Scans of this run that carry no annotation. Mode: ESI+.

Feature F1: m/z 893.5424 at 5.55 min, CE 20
# MZ|intensity
893.5435|0.20
617.2428|0.15
616.2430|0.45
615.2415|0.90
614.2368|1.00
557.2255|0.16
556.2252|0.35
555.2233|0.64
482.1907|0.05
481.1859|0.06

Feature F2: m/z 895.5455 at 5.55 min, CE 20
# MZ|intensity
895.5464|0.11
618.2524|0.08
617.2419|0.29
616.2407|0.83
615.2414|1.00
614.2360|0.50
558.2282|0.07
557.2242|0.32
556.2252|0.52
555.2233|0.42
482.1911|0.05
481.1821|0.05

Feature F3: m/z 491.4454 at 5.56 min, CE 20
# MZ|intensity
491.4491|1.00
421.3786|0.02
323.2623|0.03
316.1695|0.02
271.1586|0.04
267.1847|0.03
265.1711|0.04
261.2037|0.04
253.2110|0.02
252.1817|0.02
239.2054|0.03
239.1705|0.05
197.1175|0.03
173.1253|0.02
151.1533|0.04
121.1026|0.03
109.0599|0.02
107.0910|0.03

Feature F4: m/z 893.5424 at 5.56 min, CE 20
# MZ|intensity
893.5459|0.21
617.2459|0.14
616.2427|0.49
615.2418|0.91
614.2371|1.00
557.2234|0.13
556.2266|0.34
555.2253|0.64
481.1860|0.07

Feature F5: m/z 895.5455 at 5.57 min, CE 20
# MZ|intensity
895.5455|0.12
618.2440|0.09
617.2452|0.31
616.2421|0.77
615.2405|1.00
614.2359|0.53
584.2198|0.04
558.2275|0.07
557.2271|0.31
556.2251|0.55
555.2235|0.38
482.1918|0.07
481.1862|0.05

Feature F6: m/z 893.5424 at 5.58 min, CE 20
# MZ|intensity
893.5377|0.24
617.2463|0.15
616.2426|0.43
615.2416|1.00
614.2373|0.97
557.2362|0.09
557.2100|0.06
556.2272|0.29
555.2221|0.66

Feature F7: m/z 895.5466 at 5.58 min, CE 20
# MZ|intensity
895.5508|0.13
618.2619|0.05
618.2320|0.07
617.2446|0.35
616.2410|0.82
615.2441|1.00
615.1453|0.04
614.2382|0.48
558.2273|0.09
557.2236|0.26
556.2256|0.59
555.2256|0.40
482.1876|0.05
481.1846|0.04

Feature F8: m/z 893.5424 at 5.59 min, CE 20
# MZ|intensity
893.5432|0.19
617.2477|0.09
616.2422|0.46
615.2428|0.90
614.2350|1.00
557.2246|0.16
556.2243|0.30
555.2233|0.62
481.1896|0.07

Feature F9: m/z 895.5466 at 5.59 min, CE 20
# MZ|intensity
895.5518|0.19
618.2390|0.05
617.2457|0.40
616.2457|0.85
615.2395|1.00
614.2354|0.62
585.2316|0.05
584.2120|0.06
558.2236|0.10
557.2352|0.19
557.2144|0.17
556.2260|0.48
555.2248|0.46
482.1871|0.08
481.1937|0.04

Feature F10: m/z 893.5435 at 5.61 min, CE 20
# MZ|intensity
893.5344|0.19
617.2463|0.11
616.2430|0.46
615.2394|1.00
614.2364|0.89
557.2213|0.10
556.2276|0.32
555.2268|0.56
481.1906|0.10

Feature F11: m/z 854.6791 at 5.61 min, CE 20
# MZ|intensity
854.6668|0.28
399.3864|0.07
398.3864|0.42
397.3830|1.00
396.3696|0.04
395.3672|0.12
243.2149|0.05
203.1783|0.05
184.0716|0.94
175.1503|0.11
162.1334|0.07
161.1343|0.12
149.1318|0.05
147.1177|0.06
135.1147|0.07
121.1006|0.04
109.0989|0.04

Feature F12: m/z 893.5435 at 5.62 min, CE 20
# MZ|intensity
617.2489|0.11
616.2405|0.39
615.2437|0.90
614.2351|1.00
557.2280|0.08
557.2028|0.05
556.2428|0.10
556.2241|0.28
555.2256|0.56
481.1875|0.06

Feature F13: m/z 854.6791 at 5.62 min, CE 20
# MZ|intensity
854.6790|0.13
398.3870|0.28
397.3814|1.00
395.3591|0.06
287.2652|0.06
184.0729|0.53
175.1472|0.05
149.1334|0.05
147.1137|0.08
135.1180|0.05

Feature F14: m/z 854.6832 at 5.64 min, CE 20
# MZ|intensity
399.4003|0.05
398.3829|0.34
397.3810|1.00
395.3653|0.07
184.0740|0.49
161.1305|0.08
149.1289|0.05
147.1156|0.09
135.1165|0.06

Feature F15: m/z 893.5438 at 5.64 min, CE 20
# MZ|intensity
893.5435|0.47
617.2549|0.05
617.2310|0.13
616.2916|0.07
616.2482|0.46
615.3431|0.11
615.2558|0.56
615.2264|0.47
614.2364|1.00
583.1960|0.05
582.1899|0.10
557.2164|0.11
556.2300|0.20
555.2297|0.62
499.2399|0.06
370.6970|0.04

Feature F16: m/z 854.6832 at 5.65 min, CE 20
# MZ|intensity
398.3867|0.26
398.3695|0.07
397.3795|1.00
395.3649|0.05
299.2801|0.07
215.1740|0.07
184.0719|0.69
175.1492|0.07
163.1478|0.04
161.1302|0.05
147.1171|0.13

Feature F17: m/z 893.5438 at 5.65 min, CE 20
# MZ|intensity
874.5204|0.08
617.2448|0.18
616.2434|0.54
615.2867|0.07
615.2427|0.90
614.2402|1.00
584.2053|0.11
583.2137|0.09
582.2245|0.06
557.2120|0.20
556.2572|0.10
556.2230|0.29
555.2245|0.77
483.1916|0.07
481.2015|0.08
481.1785|0.08
331.9595|0.18
184.0726|0.06

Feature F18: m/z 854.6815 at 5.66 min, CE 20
# MZ|intensity
399.3767|0.05
398.3944|0.13
398.3791|0.13
397.3815|1.00
395.3664|0.06
189.1632|0.04
184.0714|0.73
175.1497|0.04
161.1322|0.04
149.1319|0.05
147.1134|0.05
135.1170|0.05

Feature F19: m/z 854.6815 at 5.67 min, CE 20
# MZ|intensity
854.6794|0.22
398.3938|0.18
398.3739|0.30
397.3803|1.00
243.2077|0.07
207.2029|0.05
184.0727|0.92
161.1321|0.10

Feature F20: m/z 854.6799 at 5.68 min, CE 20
# MZ|intensity
854.6739|0.31
398.3921|0.28
397.3910|0.34
397.3764|0.54
395.3560|0.06
285.2491|0.04
185.0746|0.09
184.0736|1.00
175.1484|0.04
161.1331|0.04
147.1168|0.12
135.1186|0.06

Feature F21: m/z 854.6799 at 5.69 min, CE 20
# MZ|intensity
659.6132|0.05
398.3901|0.27
398.3693|0.15
397.3975|0.37
397.3800|0.96
287.2736|0.06
229.1903|0.06
185.0727|0.05
184.0726|1.00
184.0578|0.15
161.1308|0.07

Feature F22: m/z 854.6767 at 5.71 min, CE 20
# MZ|intensity
854.6671|0.28
659.6014|0.05
398.3849|0.08
397.3750|0.65
337.2745|0.06
217.1954|0.06
209.1254|0.06
184.0726|1.00
175.1512|0.07
109.0980|0.06

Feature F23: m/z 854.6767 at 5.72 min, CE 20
# MZ|intensity
671.6907|0.04
659.6035|0.09
398.3956|0.09
398.3777|0.08
397.3797|0.64
337.2801|0.05
337.2650|0.05
185.0805|0.05
184.0715|1.00
147.1117|0.04
109.0599|0.05

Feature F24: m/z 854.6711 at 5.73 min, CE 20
# MZ|intensity
660.6094|0.05
659.6073|0.16
548.3834|0.10
398.3875|0.15
398.3679|0.14
397.3853|0.17
397.3625|0.14
337.2697|0.06
313.3079|0.04
185.0737|0.07
184.0730|1.00
104.1040|0.04

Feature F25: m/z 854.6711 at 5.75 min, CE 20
# MZ|intensity
854.6731|0.34
659.5933|0.18
640.4132|0.04
436.0507|0.06
398.3892|0.08
397.3791|0.14
397.3567|0.06
337.2666|0.05
231.1954|0.06
184.0742|1.00
137.1370|0.04

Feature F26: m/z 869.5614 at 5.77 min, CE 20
# MZ|intensity
869.5526|1.00
710.6538|0.06
692.6494|0.06
685.6072|0.05
595.2749|0.04
594.2884|0.15
594.2538|0.04
593.2753|0.90
592.2656|0.37
580.8253|0.04
564.2039|0.05
534.2601|0.16
533.2766|0.16
533.2488|0.51
492.2812|0.04
184.0719|0.06

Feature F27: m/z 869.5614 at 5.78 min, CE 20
# MZ|intensity
710.6667|0.05
692.6728|0.05
685.6086|0.05
594.2798|0.29
593.2740|1.00
592.2711|0.29
534.2734|0.04
534.2510|0.13
533.2651|0.48
533.2369|0.23
184.0750|0.11

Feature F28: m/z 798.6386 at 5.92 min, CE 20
# MZ|intensity
259.1656|0.32
201.1694|0.22
189.1646|0.16
187.1438|0.31
185.1344|0.14
175.1475|0.30
175.1325|0.29
173.1352|0.20
163.1470|0.17
162.1338|0.21
161.1264|0.40
151.0753|1.00
149.1299|0.29
135.1486|0.19
133.0990|0.32
109.1039|0.22
109.0973|0.15
107.0869|0.23

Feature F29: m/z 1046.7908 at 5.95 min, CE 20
# MZ|intensity
1046.7930|0.71
575.4942|0.39
574.4928|0.30
439.2751|0.39
437.2567|0.41
415.2647|0.21
403.2527|0.30
403.2380|0.18
383.2258|0.17
347.2541|0.24
339.2345|0.32
335.2685|0.18
335.2531|0.24
318.2412|0.19
314.2700|0.20
313.2670|1.00
269.1529|0.35
263.2362|0.25

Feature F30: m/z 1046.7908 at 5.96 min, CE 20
# MZ|intensity
575.5107|0.23
574.5111|0.15
439.2629|0.67
439.2325|0.38
437.2512|0.51
421.2547|0.17
419.2520|0.15
415.2636|0.21
385.2370|0.26
347.2548|0.35
341.2125|0.34
337.2728|0.38
335.2594|0.29
327.2252|0.34
315.2297|0.17
313.2730|1.00
263.2415|0.20
261.2183|0.73

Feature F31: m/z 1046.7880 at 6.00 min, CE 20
# MZ|intensity
1046.7913|0.83
773.5146|0.23
576.5001|0.28
575.5020|0.33
439.2773|0.63
439.2595|0.31
437.2697|0.31
437.2508|0.28
421.2595|0.26
419.2354|0.23
392.2485|0.28
347.2572|0.30
337.2798|0.45
335.2636|0.29
335.2492|0.32
313.2746|1.00
263.2346|0.40
261.2204|0.29

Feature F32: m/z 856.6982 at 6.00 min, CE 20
# MZ|intensity
398.3857|0.33
397.3831|1.00
184.0733|0.39
175.1461|0.04
147.1157|0.07
135.1144|0.06
121.0993|0.04

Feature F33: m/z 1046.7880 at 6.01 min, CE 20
# MZ|intensity
677.4944|0.17
591.4671|0.16
440.2790|0.22
439.2723|1.00
437.2506|0.40
423.2543|0.18
403.2666|0.18
383.2164|0.17
357.2346|0.17
347.2504|0.20
339.2340|0.39
337.2710|0.48
335.2573|0.21
329.2346|0.22
313.2739|0.64
261.2253|0.45
242.1547|0.46
137.1261|0.52

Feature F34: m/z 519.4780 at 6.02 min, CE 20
# MZ|intensity
519.4752|1.00
509.5955|0.01
406.1987|0.01
337.2625|0.01
323.2530|0.01
309.2967|0.01
295.2326|0.01
281.2125|0.01
277.1862|0.01
267.1964|0.01
253.1922|0.01
225.1564|0.01
211.1316|0.01
197.0972|0.01
153.0888|0.01
147.1067|0.01
139.0428|0.01

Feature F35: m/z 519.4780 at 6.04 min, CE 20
# MZ|intensity
519.4777|1.00
486.3053|0.01
439.4535|0.02
351.2905|0.01
337.2786|0.01
310.1537|0.01
281.2095|0.03
279.1831|0.01
253.1801|0.02
211.1221|0.01
197.1246|0.03
195.1352|0.01
177.1221|0.02
139.0366|0.02
135.1068|0.03
127.0320|0.01
111.0128|0.01
108.9676|0.01

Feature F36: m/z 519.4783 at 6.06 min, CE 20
# MZ|intensity
519.4733|1.00
421.3612|0.05
365.3329|0.02
337.2732|0.02
281.2015|0.01
239.1732|0.01
239.1560|0.01
219.1775|0.01
197.1176|0.01
181.1197|0.01
172.1203|0.01
167.1048|0.01
150.0689|0.01
137.0950|0.02
112.0097|0.01
111.0783|0.01
109.1032|0.01
109.0273|0.01

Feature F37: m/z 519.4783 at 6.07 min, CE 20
# MZ|intensity
519.4772|1.00
421.3976|0.01
366.8309|0.01
337.2666|0.01
253.1748|0.01
211.1330|0.01
209.1206|0.01
183.1012|0.03
167.1105|0.01
163.1594|0.01
153.0962|0.01
153.0470|0.01
139.0400|0.01
125.0631|0.01
121.1081|0.01
111.0145|0.01
111.0068|0.01
107.0446|0.01

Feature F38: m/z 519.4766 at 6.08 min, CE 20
# MZ|intensity
519.4764|1.00
463.4077|0.03
365.2984|0.02
337.2770|0.04
332.4084|0.01
309.2387|0.04
295.2238|0.01
267.1908|0.02
253.1838|0.02
240.1662|0.03
225.1398|0.03
223.1358|0.02
211.1308|0.01
209.1453|0.02
195.0983|0.01
140.0391|0.03
135.1151|0.01
111.0025|0.01

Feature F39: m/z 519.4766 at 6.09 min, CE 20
# MZ|intensity
519.4731|1.00
493.8334|0.01
493.4025|0.01
435.3996|0.01
408.3650|0.02
309.2346|0.01
305.8405|0.01
288.7928|0.01
281.2182|0.01
281.2058|0.01
234.2774|0.01
225.1489|0.05
223.1330|0.01
211.1391|0.01
197.1153|0.01
140.0752|0.02
139.0469|0.01
123.1197|0.01

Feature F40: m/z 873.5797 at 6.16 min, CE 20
# MZ|intensity
873.5781|0.71
871.5733|0.65
595.2802|0.16
594.2773|0.78
593.2725|1.00
592.2650|0.24
535.2598|0.08
534.2563|0.46
533.2531|0.49

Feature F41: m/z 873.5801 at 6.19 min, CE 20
# MZ|intensity
873.5792|0.67
871.5684|0.55
595.2805|0.17
594.2794|0.84
593.2721|1.00
592.2696|0.24
535.2609|0.08
534.2567|0.42
533.2548|0.46
184.0724|0.07

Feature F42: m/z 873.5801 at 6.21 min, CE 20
# MZ|intensity
873.5764|0.40
871.5709|0.36
595.2785|0.20
594.2797|0.89
593.2746|1.00
592.2697|0.27
534.2582|0.23
533.2567|0.37

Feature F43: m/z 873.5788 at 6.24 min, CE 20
# MZ|intensity
873.5737|0.31
871.5696|0.25
595.2798|0.21
594.2773|0.97
593.2736|1.00
592.2667|0.19
535.2618|0.05
534.2570|0.21
533.2559|0.25

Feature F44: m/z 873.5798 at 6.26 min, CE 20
# MZ|intensity
873.5817|0.29
871.5711|0.27
595.2836|0.20
594.2781|0.90
593.2742|1.00
592.2678|0.24
535.2625|0.04
534.2563|0.20
533.2528|0.26

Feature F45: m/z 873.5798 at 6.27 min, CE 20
# MZ|intensity
873.5795|0.32
871.5761|0.25
595.2805|0.22
594.2767|1.00
593.2736|0.99
592.2657|0.22
534.2568|0.22
533.2541|0.27

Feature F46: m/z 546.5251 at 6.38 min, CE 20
# MZ|intensity
529.5035|0.49
277.2135|0.18
269.2248|0.17
264.2006|0.26
263.2029|0.20
211.1571|0.19
183.1999|0.17
178.1603|0.19
167.1388|0.18
149.1313|0.64
147.1085|0.23
145.0972|0.17
133.1029|0.41
125.1366|0.22
121.1066|0.63
121.1001|0.24
111.1186|1.00
105.0714|0.21

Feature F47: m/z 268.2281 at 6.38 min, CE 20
# MZ|intensity
211.8642|0.81
209.1047|1.00
127.0565|0.78
105.0719|0.93
105.0666|0.67

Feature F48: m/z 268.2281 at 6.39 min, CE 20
# MZ|intensity
199.9566|0.67
189.1346|1.00
155.0852|0.29
142.0849|0.29
141.0715|0.40

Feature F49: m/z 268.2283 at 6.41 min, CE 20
# MZ|intensity
217.1278|0.76
171.0748|0.92
123.0837|0.76
110.0969|1.00

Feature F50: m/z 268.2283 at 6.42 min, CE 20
# MZ|intensity
197.1325|0.96
107.0846|1.00

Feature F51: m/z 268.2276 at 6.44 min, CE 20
# MZ|intensity
226.4898|0.49
209.1308|1.00
131.0862|0.64

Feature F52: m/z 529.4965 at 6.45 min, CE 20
# MZ|intensity
529.4956|1.00
459.4170|0.16
305.2531|0.27
277.1974|0.16
263.2032|0.59
249.1801|0.58
221.1429|0.66
207.2075|0.46
177.1596|0.20
163.1506|0.26
149.1434|0.17
149.1360|0.50
135.1138|0.40
121.0993|0.43
121.0911|0.21
109.1005|0.30
107.0897|0.25
105.0723|0.19

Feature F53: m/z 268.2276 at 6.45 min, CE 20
# MZ|intensity
181.0952|0.45
141.0563|1.00
123.1183|0.50
107.0906|0.55

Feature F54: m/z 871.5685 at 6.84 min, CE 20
# MZ|intensity
871.5676|1.00
595.2749|0.05
594.2653|0.25
593.2993|0.20
593.2708|0.43
592.2780|0.20
592.2520|0.23
592.2186|0.16
561.2346|0.03
555.9382|0.13
538.9479|0.02
535.2621|0.04
534.2527|0.05
533.2554|0.18
533.2305|0.13
505.2072|0.02
443.3251|0.02
184.0751|0.20

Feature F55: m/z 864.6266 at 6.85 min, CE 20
# MZ|intensity
864.6172|0.21
609.4206|0.05
568.4527|0.07
384.1888|0.05
344.1467|0.05
319.1293|0.08
267.0898|0.13
266.0871|0.87
265.0822|0.11
264.0677|1.00
235.0981|0.10
232.2146|0.21
232.0437|0.09
189.1685|0.06
182.0586|0.12
123.1209|0.10
121.1050|0.10
109.1024|0.05

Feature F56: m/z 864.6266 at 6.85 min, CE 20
# MZ|intensity
864.6175|0.18
727.5192|0.07
614.3942|0.06
455.2514|0.05
387.1855|0.05
306.1096|0.06
304.1102|0.06
272.0189|0.09
267.0891|0.17
266.0870|0.81
265.0883|0.06
265.0679|0.12
264.0706|1.00
207.0719|0.07
206.0710|0.05
204.0470|0.09
135.1210|0.06
107.0928|0.07

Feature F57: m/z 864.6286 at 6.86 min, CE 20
# MZ|intensity
832.5884|0.10
567.4458|0.08
390.2134|0.09
320.1259|0.10
318.1226|0.09
306.1123|0.08
267.0889|0.19
266.0859|0.91
266.0748|0.45
265.0693|0.17
264.0696|1.00
232.0440|0.11
206.0677|0.08
182.0579|0.11
137.1340|0.08
123.1196|0.12
109.1023|0.10
107.0830|0.08

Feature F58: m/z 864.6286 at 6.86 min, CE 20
# MZ|intensity
864.6273|0.43
579.3979|0.14
523.2986|0.06
456.2625|0.10
313.2917|0.11
268.0898|0.07
267.0782|0.07
266.0848|1.00
266.0730|0.37
265.0723|0.13
264.0714|0.83
264.0535|0.19
232.0443|0.11
228.1266|0.14
204.0528|0.11
137.1367|0.08
109.1064|0.09
105.0666|0.07

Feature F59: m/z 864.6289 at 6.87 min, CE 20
# MZ|intensity
805.5571|0.05
523.3107|0.05
332.1324|0.06
319.1260|0.17
304.0994|0.08
267.0836|0.10
266.0990|0.22
266.0841|0.95
265.0748|0.07
265.0620|0.10
264.0686|1.00
232.0555|0.05
232.0440|0.13
217.1926|0.05
204.0492|0.10
149.1403|0.10
135.1194|0.06
109.1040|0.07

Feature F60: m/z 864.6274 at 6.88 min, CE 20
# MZ|intensity
864.6299|0.49
816.5499|0.05
456.2538|0.07
388.1900|0.07
320.1288|0.07
319.1305|0.05
267.0942|0.09
267.0797|0.05
266.1051|0.10
266.0844|0.93
265.0815|0.05
265.0691|0.12
264.0717|1.00
206.0687|0.13
206.0562|0.07
204.0523|0.05
121.1010|0.07
109.0996|0.06

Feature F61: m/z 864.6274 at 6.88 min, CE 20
# MZ|intensity
864.6180|0.22
524.3173|0.05
468.2201|0.07
321.1372|0.05
268.0531|0.05
267.0982|0.08
267.0833|0.13
266.0868|0.85
265.0709|0.22
264.0692|1.00
260.1122|0.06
232.0513|0.06
161.1342|0.05
147.1166|0.06
137.1309|0.06
135.1145|0.07
121.1051|0.09
109.1048|0.12

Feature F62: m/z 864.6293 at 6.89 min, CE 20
# MZ|intensity
864.6277|0.33
524.3115|0.05
510.2965|0.06
456.2601|0.07
387.1720|0.07
374.1457|0.06
343.9985|0.07
320.1251|0.09
319.1144|0.05
267.0855|0.11
266.0855|1.00
265.0761|0.11
264.0685|0.85
232.0407|0.09
177.1716|0.05
149.1343|0.04
147.1265|0.05
135.1170|0.04

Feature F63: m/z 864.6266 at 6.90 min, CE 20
# MZ|intensity
457.1839|0.05
456.2636|0.07
408.3615|0.11
388.2115|0.07
388.1800|0.07
322.1385|0.05
320.1295|0.09
271.2354|0.07
266.0850|1.00
265.0724|0.15
264.0695|0.99
217.1950|0.09
207.0585|0.08
206.0632|0.07
194.0559|0.07
182.0631|0.06
149.1346|0.10
135.1166|0.06

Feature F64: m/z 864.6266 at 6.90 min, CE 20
# MZ|intensity
864.6179|0.70
672.4463|0.14
396.2340|0.09
388.1965|0.08
320.1255|0.23
318.1217|0.13
274.0751|0.10
267.0941|0.08
266.0884|0.70
266.0739|0.53
265.0764|0.19
264.0708|1.00
232.0438|0.19
228.1875|0.07
147.1204|0.09
135.1178|0.11
121.1031|0.09
111.1080|0.13

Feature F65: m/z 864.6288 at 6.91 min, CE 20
# MZ|intensity
864.6279|0.47
592.3826|0.08
551.3593|0.06
525.3170|0.07
524.3123|0.06
517.0950|0.09
271.9575|0.10
268.0864|0.06
267.0883|0.21
266.0857|0.96
265.0710|0.20
264.0703|1.00
258.1213|0.08
149.1335|0.06
147.1144|0.06
123.1223|0.10
121.1029|0.09
105.0731|0.06

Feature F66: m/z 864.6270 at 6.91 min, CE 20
# MZ|intensity
864.6146|0.35
468.2653|0.06
424.2109|0.06
388.1998|0.08
320.1414|0.05
318.1103|0.05
268.0992|0.13
267.0889|0.10
266.0811|1.00
265.0663|0.14
264.0695|0.93
207.0657|0.05
182.0691|0.06
177.1658|0.07
149.1378|0.05
121.1029|0.07
109.1069|0.10
107.0898|0.08

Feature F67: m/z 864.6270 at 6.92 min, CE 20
# MZ|intensity
864.6332|0.39
715.4868|0.14
522.5075|0.13
456.2677|0.08
456.2454|0.15
387.1881|0.06
280.1226|0.10
268.0729|0.07
267.0892|0.15
266.0859|1.00
265.0736|0.09
264.0677|0.96
232.0996|0.08
232.0387|0.10
218.2036|0.09
137.1305|0.06
123.1136|0.26
109.1085|0.06

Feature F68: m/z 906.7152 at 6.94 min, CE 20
# MZ|intensity
890.6705|0.28
889.6813|0.28
889.6319|0.31
871.6882|0.21
792.5778|0.49
612.4617|0.21
611.4872|0.30
611.4561|1.00
609.4240|0.23
600.4734|0.18
598.4894|0.26
597.4911|0.66
513.3940|0.24
277.2096|0.21
275.2054|0.83
247.2012|0.35
145.1053|0.17
131.0856|0.20

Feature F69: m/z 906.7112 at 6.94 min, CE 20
# MZ|intensity
890.7076|0.21
890.6530|0.17
889.6945|0.54
871.6479|0.16
789.6169|0.16
612.4800|0.24
611.4619|1.00
598.4774|0.20
597.4711|0.67
342.2581|0.20
299.2092|0.42
276.2107|0.18
275.2058|0.40
195.1301|0.18
161.0909|0.70
149.1355|0.16
145.1101|0.19
121.1024|0.18

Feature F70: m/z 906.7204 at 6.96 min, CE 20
# MZ|intensity
906.7184|0.25
890.7040|0.32
871.6746|0.34
808.5717|0.69
612.4859|0.29
612.4507|0.39
611.4636|1.00
610.4631|0.33
609.4630|0.36
597.4916|0.67
472.3126|0.41
372.3336|0.36
295.1997|0.26
275.1999|0.64
173.1303|0.28
159.1207|0.39
147.1135|0.79
125.1358|0.24

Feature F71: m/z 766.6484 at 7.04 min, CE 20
# MZ|intensity
749.6263|0.34
285.1945|0.20
272.1559|0.36
269.1455|0.19
257.1472|0.22
233.2296|1.00
217.1282|0.30
191.1050|0.75
189.0890|0.35
185.1347|0.19
177.1610|0.42
175.0781|0.21
151.0740|0.98
137.1297|0.39
121.0984|0.60
109.1063|0.31
109.0986|0.37
107.0846|0.25

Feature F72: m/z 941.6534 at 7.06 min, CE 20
# MZ|intensity
941.6520|1.00
836.5157|0.03
665.3415|0.02
664.3738|0.04
664.3455|0.11
663.3777|0.08
663.3544|0.21
663.2793|0.02
662.3478|0.07
662.3123|0.02
619.6464|0.02
604.3552|0.02
604.3025|0.02
603.3602|0.04
603.3373|0.03
592.2571|0.02
591.2656|0.02
532.2437|0.02

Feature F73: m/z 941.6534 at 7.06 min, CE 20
# MZ|intensity
941.6532|1.00
665.3788|0.01
665.3534|0.01
664.3455|0.14
663.3792|0.08
663.3505|0.20
662.3405|0.14
604.3423|0.07
603.3773|0.02
603.3240|0.13
593.2836|0.01
592.2933|0.01
592.2504|0.02
592.2155|0.01
591.2485|0.03
520.2472|0.01
130.1193|0.02
102.8751|0.02

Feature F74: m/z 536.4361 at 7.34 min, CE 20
# MZ|intensity
444.3635|0.40
307.2350|0.40
267.1990|0.90
237.1649|0.36
211.1491|0.40
209.1255|0.53
208.1345|0.49
197.1341|0.56
183.1125|0.39
171.1226|0.81
157.0998|0.37
147.1181|0.67
145.1042|0.46
121.0992|0.36
120.0916|0.38
119.0836|0.71
109.1001|0.51
107.0845|1.00

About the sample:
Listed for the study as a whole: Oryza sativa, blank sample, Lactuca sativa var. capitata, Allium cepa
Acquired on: Waters Xevo G2 Q-Tof
This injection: growth med: soil (promix and vermiculite); organism: Valerianella locusta; tissue: leaf, stem
Study: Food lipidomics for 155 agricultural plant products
